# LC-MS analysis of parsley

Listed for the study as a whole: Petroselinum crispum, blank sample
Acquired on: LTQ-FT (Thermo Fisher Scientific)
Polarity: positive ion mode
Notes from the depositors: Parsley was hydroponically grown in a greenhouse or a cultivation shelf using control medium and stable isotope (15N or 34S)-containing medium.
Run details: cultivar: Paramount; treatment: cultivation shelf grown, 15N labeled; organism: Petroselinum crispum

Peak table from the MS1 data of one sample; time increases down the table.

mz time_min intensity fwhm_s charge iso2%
559.3066 35.78 1.0e5 17 1 2
485.2226 35.92 7.3e5 32 1 3
611.1616 35.96 1.7e5 19 1 3
476.1766 35.96 1.2e5 27 1 1
344.1343 36.10 1.3e5 30 1 2
641.1716 36.41 2.6e5 20 1 5
727.2085 36.55 1.2e5 19 1 5
595.1648 36.69 1.1e6 19 1 7
770.2716 36.69 1.1e5 22 1 5
365.1855 36.78 2.1e5 19 1 -
420.1866 37.19 3.2e5 19 1 2
357.1138 37.41 9.8e4 16 1 2
521.2017 37.54 7.9e5 24 1 5
556.2398 37.54 2.3e5 53 1 2
727.2088 37.58 3.2e5 19 1 7
727.1733 37.94 1.3e5 18 1 5
381.1339 37.98 7.3e5 16 1 1
683.2444 38.52 1.3e5 22 1 4
697.1610 38.74 2.8e5 19 1 5
550.1776 38.83 1.2e5 24 1 2
591.2556 38.92 1.2e5 19 1 2
727.1738 39.05 1.4e5 19 1 4
679.2237 39.23 1.7e6 23 1 9
714.2631 39.23 2.7e5 23 1 8
491.1908 39.52 2.8e6 22 1 5
526.2299 39.52 5.3e5 22 1 2
571.2256 39.52 2.3e5 27 1 2
554.2623 39.52 1.1e5 20 1 3
562.1781 39.77 1.0e5 22 1 -
413.1086 39.81 1.2e5 22 1 1
459.2123 39.89 7.3e5 18 1 1
540.2090 39.89 1.0e5 20 1 2
373.1287 39.93 1.7e5 20 1 -
800.2847 39.93 1.0e5 18 1 6
379.2016 40.06 1.7e5 18 1 1
783.1637 40.10 1.0e5 18 1 6
813.2089 40.28 3.9e5 16 1 9
413.1082 40.45 2.0e5 26 1 1
430.1349 40.45 1.1e5 26 1 1
445.1430 40.50 1.1e5 15 1 2
552.2292 41.01 3.8e5 15 1 2
373.1132 41.14 4.0e5 22 1 1
390.1402 41.14 1.1e5 22 1 1
463.1607 41.34 1.4e5 22 1 1
491.1769 41.34 1.1e5 15 1 1
498.1975 41.38 3.0e5 18 1 2
765.2245 41.68 6.2e5 23 1 10
599.1978 41.72 5.1e5 15 1 4
473.1663 41.81 1.4e5 21 1 1
609.1458 41.94 4.0e5 16 1 4
537.1978 42.15 1.6e5 18 1 2
527.1729 42.20 2.2e5 18 2 -
512.1771 42.20 1.6e5 21 1 2
333.0973 42.24 1.8e5 21 1 1
487.2935 42.28 2.5e5 13 1 -
523.1820 42.28 1.8e5 15 1 1
727.2090 42.41 3.0e5 18 1 5
341.1394 42.59 1.4e5 10 1 -
503.1900 42.70 6.2e6 19 1 5
538.2306 42.70 6.3e5 19 1 2
699.2856 42.70 2.2e5 14 1 6
341.1398 42.70 1.8e5 12 - -
669.2745 42.70 1.5e5 14 1 4
311.1290 42.70 1.4e5 19 1 -
638.2321 42.86 4.0e5 17 1 3
643.1878 42.86 1.2e5 15 1 2
697.1988 43.20 5.5e5 16 1 7
517.1721 43.20 1.2e5 18 1 -
815.2780 43.33 5.1e5 15 1 9
638.2305 43.37 4.6e5 18 1 5
643.1867 43.37 1.3e5 21 1 2
671.2192 43.59 3.8e5 15 1 5
625.1781 43.59 1.1e5 15 1 3
771.3131 43.67 2.6e5 18 1 8
279.0763 43.93 1.3e5 36 1 -
611.2345 44.02 1.3e5 18 1 3
433.1138 44.53 1.1e5 13 1 -
695.1471 44.65 3.2e5 15 1 5
433.1717 44.78 1.3e5 20 1 -
497.1146 44.86 6.1e5 17 1 2
479.1044 44.86 3.3e5 17 1 1
538.1422 44.86 1.8e5 17 1 2
729.1883 44.86 1.5e5 22 1 4
745.1641 44.86 1.5e5 17 1 2
724.2315 44.90 7.6e5 19 1 10
707.2067 44.90 1.1e5 17 1 3
813.2118 44.94 4.7e5 14 1 7
488.1784 44.98 1.0e5 19 1 -
563.2163 45.10 2.9e5 16 1 -
581.2277 45.10 1.3e5 13 1 -
589.1960 45.14 3.5e5 19 1 4
565.1549 45.31 2.8e7 23 1 5
1129.3119 45.31 5.2e6 21 1 23
271.0615 45.31 2.3e5 21 1 -
681.1736 45.48 1.3e5 13 1 3
563.2160 45.60 2.5e5 14 1 -
429.1408 45.67 2.5e5 21 1 1
595.1659 45.91 2.5e6 15 1 7
667.1537 46.16 2.0e5 15 1 4
671.2344 46.32 3.7e6 19 1 10
653.2268 46.32 4.7e5 19 1 5
706.2757 46.32 4.6e5 19 1 7
623.2165 46.32 1.9e5 19 1 2
635.2172 46.32 1.1e5 17 1 3
595.1673 46.36 3.3e6 17 1 7
651.1544 46.76 7.0e6 19 1 7
543.1741 46.88 2.3e5 17 1 2
555.2248 47.00 1.5e5 17 1 2
459.1516 47.00 9.9e4 19 1 -
653.2249 47.08 2.2e5 19 1 4
549.1766 47.12 9.1e5 17 1 6
567.1882 47.12 1.8e5 17 1 3
433.1137 47.16 7.1e5 14 1 1
737.2326 47.24 4.4e5 14 1 6
907.3615 47.24 4.0e5 12 1 8
771.3163 47.32 7.8e5 16 1 9
681.1716 47.32 1.3e5 14 1 4
1303.3296 47.57 4.3e5 15 1 37
130.2353 47.61 1.1e5 11 - -
650.1529 47.65 1.6e6 15 - -
217.1687 47.65 1.5e6 11 - -
130.2751 47.65 8.9e5 13 - -
216.9457 47.65 8.6e5 15 - -
217.2803 47.65 8.2e5 17 - -
130.2349 47.65 8.1e5 17 - -
130.3152 47.65 5.4e5 19 - -
325.8345 47.65 2.0e5 17 - -
434.2126 47.65 2.0e5 21 3 -
260.4305 47.65 2.0e5 23 - -
162.8547 47.65 1.9e5 11 - -
434.6593 47.65 1.6e5 26 - -
434.1019 47.65 1.3e5 23 - -
260.4703 47.65 1.3e5 15 - -
260.6309 47.65 1.1e5 13 - -
1298.3178 47.65 1.0e5 21 - -
162.8564 47.68 1.0e5 16 - -
271.0616 47.72 1.3e5 26 1 -
651.1545 47.76 6.8e7 26 1 6
649.1541 47.76 5.3e5 19 - -
130.1948 47.76 2.6e5 19 - -
325.8294 47.76 2.3e5 17 - -
130.3554 47.76 2.1e5 17 - -
216.8344 47.76 2.1e5 19 3 -
162.8559 47.76 1.9e5 19 - -
325.3328 47.76 1.7e5 17 1 -
325.3276 47.76 1.7e5 19 1 -
648.1590 47.76 1.6e5 19 - -
162.8547 47.76 1.4e5 12 - -
325.8398 47.76 1.3e5 19 2 -
217.5034 47.76 1.2e5 17 - -
217.1663 47.76 1.1e5 19 - -
162.9188 47.76 1.1e5 19 - -
162.9175 47.76 1.0e5 19 - -
655.1887 47.76 1.0e5 19 - -
130.3955 47.76 9.9e4 14 - -
646.1751 47.79 1.2e5 23 - -
656.2092 47.79 1.0e5 19 - -
646.1952 47.89 1.1e5 25 - -
1301.3212 47.92 2.0e6 39 1 -
1331.3396 48.21 2.0e5 15 1 12
681.1652 48.57 1.4e7 34 1 8
1361.3471 48.57 3.9e5 14 1 15
861.3186 48.67 1.7e5 17 1 3
693.2071 48.75 3.6e5 13 1 5
683.2891 48.78 2.1e5 13 1 4
528.1762 48.78 1.3e5 7 - -
731.1172 48.89 2.6e5 17 1 3
543.1879 48.89 1.3e5 22 2 -
527.1732 48.96 1.9e6 19 2 -
526.6756 48.96 3.7e5 17 - -
737.1284 49.11 1.7e5 20 1 11
737.1546 49.14 9.1e6 20 1 9
823.2329 49.37 5.6e5 16 1 8
440.1647 49.40 3.0e5 26 2 -
629.1743 49.40 2.0e5 19 1 3
849.3014 49.57 1.9e5 17 1 7
675.2673 49.61 4.4e5 15 1 5
609.1838 49.65 2.3e5 12 1 2
519.1120 49.89 7.4e6 19 1 5
669.2221 49.89 2.7e5 19 1 4
1037.2307 49.89 1.5e5 14 1 8
767.1716 49.93 1.7e5 38 1 4
707.2202 50.12 3.0e5 17 1 4
1023.2834 50.49 1.5e5 14 1 8
801.1927 50.49 1.3e5 16 1 4
875.3162 50.53 9.9e5 41 1 15
775.2817 50.67 4.2e5 15 2 -
440.1640 50.71 2.8e6 16 2 -
439.6664 50.71 5.6e5 16 - -
699.3014 50.71 2.3e5 13 1 4
879.3258 50.75 3.0e5 16 1 4
886.3279 50.75 1.7e5 13 2 -
431.1600 50.75 9.9e4 16 2 -
549.1264 50.79 4.0e5 18 1 2
857.3084 50.79 1.4e5 32 1 -
845.3081 50.82 1.7e5 23 1 4
779.2074 50.90 5.4e5 16 1 6
653.2232 50.94 4.1e6 18 1 9
688.2638 50.94 3.7e5 18 1 5
623.2161 50.94 1.4e5 36 1 -
889.2992 50.98 1.6e5 16 1 6
569.2476 51.02 1.0e5 14 1 2
476.1778 51.09 1.6e5 17 1 1
439.1567 51.13 1.4e5 54 2 -
607.1670 51.51 3.3e5 15 1 4
719.2206 51.51 1.5e5 17 1 5
516.2088 51.55 1.4e5 15 1 1
693.1680 51.55 1.3e5 15 1 3
699.2991 51.59 1.1e5 15 1 3
721.2354 51.80 3.1e5 14 1 5
695.1822 51.87 1.3e6 16 1 8
432.1669 51.87 1.9e5 13 2 -
455.1697 51.87 1.6e5 18 2 -
440.1632 51.94 2.5e6 16 2 -
439.6654 51.94 4.9e5 16 - -
879.3223 51.94 2.3e5 16 1 3
709.2510 51.98 1.3e5 16 1 4
531.2531 52.06 9.9e4 14 1 -
793.2197 52.18 4.5e5 17 1 8
709.2507 52.38 1.7e5 15 1 5
432.1668 52.42 1.2e5 15 2 -
679.2400 52.51 1.9e5 18 1 5
849.2468 52.51 1.6e5 18 1 6
490.1926 52.67 1.8e5 17 1 1
569.2450 52.67 1.6e5 15 1 2
439.1562 52.71 1.2e5 30 2 -
679.2402 52.88 1.3e5 15 1 4
485.2391 52.88 1.1e5 15 1 2
346.1346 53.01 1.7e5 12 2 -
453.1396 53.05 5.3e5 17 1 1
635.1621 53.05 1.8e5 17 1 3
455.1694 53.05 1.7e5 30 2 -
585.1826 53.05 1.6e5 17 1 2
602.2096 53.05 1.2e5 17 1 2
745.2779 53.17 2.4e5 23 1 3
873.2993 53.17 9.9e4 20 1 7
673.2522 53.21 2.1e5 15 1 4
805.2212 53.47 1.7e5 18 1 5
501.1452 53.51 1.3e6 15 1 3
439.3576 53.51 5.6e5 12 1 2
432.1668 53.51 2.2e5 17 2 -
1119.5634 53.51 1.9e5 12 1 7
957.5095 53.51 1.8e5 15 1 7
663.2002 53.51 1.2e5 12 1 2
633.4019 53.51 1.2e5 12 1 4
1136.5896 53.55 1.9e5 17 1 14
807.2355 53.72 4.2e5 15 1 9
683.3032 54.15 2.3e5 13 1 4
439.1563 54.24 1.4e5 28 2 -
745.2771 54.33 5.5e5 16 1 6
777.3041 54.37 2.3e5 16 1 4
805.3081 54.37 1.1e5 16 1 4
415.1197 54.50 1.2e5 21 1 3
819.2887 54.61 1.3e5 19 1 4
569.2427 54.64 4.6e6 14 1 5
568.2490 54.64 4.6e5 14 1 -
735.3210 54.68 1.0e5 19 1 4
432.1670 54.72 1.3e5 19 2 -
745.2763 54.89 1.8e6 13 1 11
744.2819 54.93 1.9e5 13 - -
747.2526 55.02 1.0e5 15 1 4
521.2910 55.10 1.2e5 16 1 2
683.3032 55.28 9.8e4 13 1 2
857.3029 55.32 1.6e5 24 1 8
831.2355 55.63 2.2e5 18 1 8
521.2909 55.76 1.5e5 13 1 -
585.2399 55.76 1.3e5 18 1 3
803.2912 55.80 1.7e5 21 1 3
805.3060 56.15 1.5e5 21 1 3
803.2903 56.37 1.3e6 15 1 15
802.2956 56.37 2.7e5 13 - -
439.3579 56.41 1.5e5 15 1 2
761.2728 56.54 1.4e5 19 1 3
833.2509 56.77 2.6e5 19 1 9
745.2763 56.82 5.2e5 24 1 7
729.2830 56.99 1.1e5 21 1 4
439.2591 57.04 1.1e5 16 1 1
379.2741 57.21 2.0e5 13 1 1
359.1580 57.39 1.8e5 15 2 -
803.2891 57.47 2.6e6 15 1 17
802.2959 57.47 5.6e5 15 - -
393.1444 57.47 2.4e5 15 2 -
601.2714 57.72 1.8e5 18 1 3
729.2828 57.72 1.2e5 13 1 3
743.2610 57.80 4.9e5 26 1 -
585.2400 57.85 1.2e5 26 1 -
471.2723 57.98 3.1e5 15 1 1
627.2510 58.10 2.4e5 15 1 3
469.2572 58.10 1.2e5 15 1 -
859.2676 58.15 2.1e5 18 1 7
605.2668 58.15 1.7e5 23 1 2
569.2447 58.19 5.9e5 15 1 3
777.3042 58.19 2.3e5 15 1 4
745.2726 58.27 7.6e5 15 1 5
565.2818 58.27 1.1e5 18 1 2
744.2769 58.27 1.0e5 15 - -
803.2908 58.36 6.1e5 36 1 12
802.2954 58.36 1.2e5 15 - -
469.2554 58.79 2.2e6 12 1 4
727.2670 58.96 2.2e5 15 1 4
771.3182 59.00 6.8e5 15 1 7
770.3230 59.00 1.0e5 15 - -
601.2710 59.13 7.4e5 17 1 4
553.2492 59.21 1.8e6 14 1 5
552.2533 59.21 1.8e5 14 - -
585.2401 59.25 1.7e5 45 1 3
729.2830 59.59 1.4e5 16 1 4
787.2962 59.68 4.1e5 16 1 8
585.2394 59.82 4.8e5 24 1 3
803.2907 59.91 3.8e5 16 1 3
437.2304 59.95 1.9e5 16 1 1
569.2444 60.04 2.3e5 21 1 -
567.2291 60.08 2.3e5 18 1 -
641.2794 60.12 1.4e5 15 1 1
601.2713 60.16 2.5e5 15 1 3
571.2599 60.25 5.5e5 16 1 3
787.2975 60.52 1.1e5 16 1 3
791.3192 60.57 4.7e5 16 1 8
629.2663 60.66 2.1e5 16 1 3
803.2905 60.79 3.4e5 16 1 3
585.2393 61.06 3.3e5 19 1 3
455.2536 61.24 1.1e6 18 1 2
729.2781 61.24 1.2e5 16 1 5
731.2980 61.37 2.5e5 18 1 4
641.2660 61.41 6.1e5 16 1 4
629.2668 61.67 3.2e5 18 1 3
803.2966 61.79 1.3e6 15 1 12
802.3013 61.79 2.6e5 13 - -
643.2869 61.79 1.1e5 18 1 -
565.1988 61.89 1.2e5 17 1 -
113.9720 61.89 1.1e5 8 - -
573.3472 61.89 1.1e5 17 1 -
568.2481 61.93 3.8e6 10 - -
1137.5027 61.93 1.3e6 13 1 14
569.2115 61.93 5.1e5 17 1 4
189.8631 61.93 2.4e5 9 3 -
189.6405 61.93 1.8e5 11 3 -
113.8919 61.93 1.7e5 11 - -
189.9744 61.93 1.6e5 11 3 -
189.5301 61.93 1.4e5 9 3 -
1136.5108 61.93 1.1e5 13 - -
569.2440 61.97 6.1e7 17 1 5
189.8639 61.97 2.5e6 11 - -
189.6412 61.97 1.2e6 9 - -
567.2537 61.97 1.1e6 9 - -
113.8520 61.97 1.0e6 15 - -
189.9754 61.97 1.0e6 9 - -
113.9322 61.97 4.7e5 9 - -
189.5307 61.97 4.2e5 9 3 -
284.8738 61.97 2.6e5 9 - -
284.8776 61.97 2.5e5 9 2 -
113.8518 61.97 2.4e5 13 - -
113.8120 61.97 2.2e5 11 - -
142.3763 61.97 2.1e5 9 - -
142.3773 61.97 1.9e5 9 - -
284.3765 61.97 1.8e5 9 1 -
566.2570 61.97 1.8e5 13 - -
113.7719 61.97 1.7e5 11 - -
1141.5212 61.97 1.6e5 9 1 -
1133.5169 61.97 1.6e5 9 - -
380.0520 61.97 1.6e5 9 - -
227.8250 61.97 1.6e5 9 - -
105.2421 61.97 1.5e5 13 - -
565.2692 61.97 1.4e5 9 - -
227.7043 61.97 1.3e5 9 - -
284.8816 61.97 1.3e5 9 2 -
573.2763 61.97 1.1e5 13 - -
189.3089 61.97 1.0e5 9 3 -
568.2495 62.00 3.3e6 10 - -
113.8121 62.00 1.5e5 9 - -
113.9721 62.00 1.5e5 9 - -
787.3042 62.07 9.8e5 15 1 6
786.3087 62.10 1.7e5 14 - -
585.2812 62.13 1.4e5 12 1 2
263.2139 62.37 2.5e5 15 1 1
611.2557 62.46 2.9e5 18 1 4
601.2708 62.76 7.0e5 16 1 4
787.2953 62.89 1.2e6 18 1 15
786.3003 62.89 2.5e5 18 - -
511.2263 62.98 3.5e5 15 1 3
745.2730 63.20 1.9e5 21 1 3
729.2773 63.29 3.6e5 16 1 4
585.2760 63.33 3.0e5 13 1 3
569.2440 63.47 6.3e5 17 1 4
395.2020 63.56 1.4e5 17 1 3
627.2867 63.98 1.2e5 16 1 3
787.2957 64.16 6.0e5 19 1 12
573.2763 64.16 2.7e5 16 1 3
786.3002 64.16 1.2e5 19 - -
729.2782 64.29 2.9e5 18 1 4
381.1863 64.33 6.0e5 18 1 4
611.2559 64.33 3.0e5 20 1 3
317.2819 64.37 3.9e5 15 1 1
501.1450 64.50 6.0e5 15 1 2
974.5334 64.50 1.6e5 18 1 14
439.3576 64.50 1.5e5 15 1 2
571.2601 64.86 2.4e5 16 1 3
553.2499 64.95 1.4e5 16 1 3
599.2553 64.95 1.3e5 25 1 3
611.2551 65.13 9.9e4 19 1 4
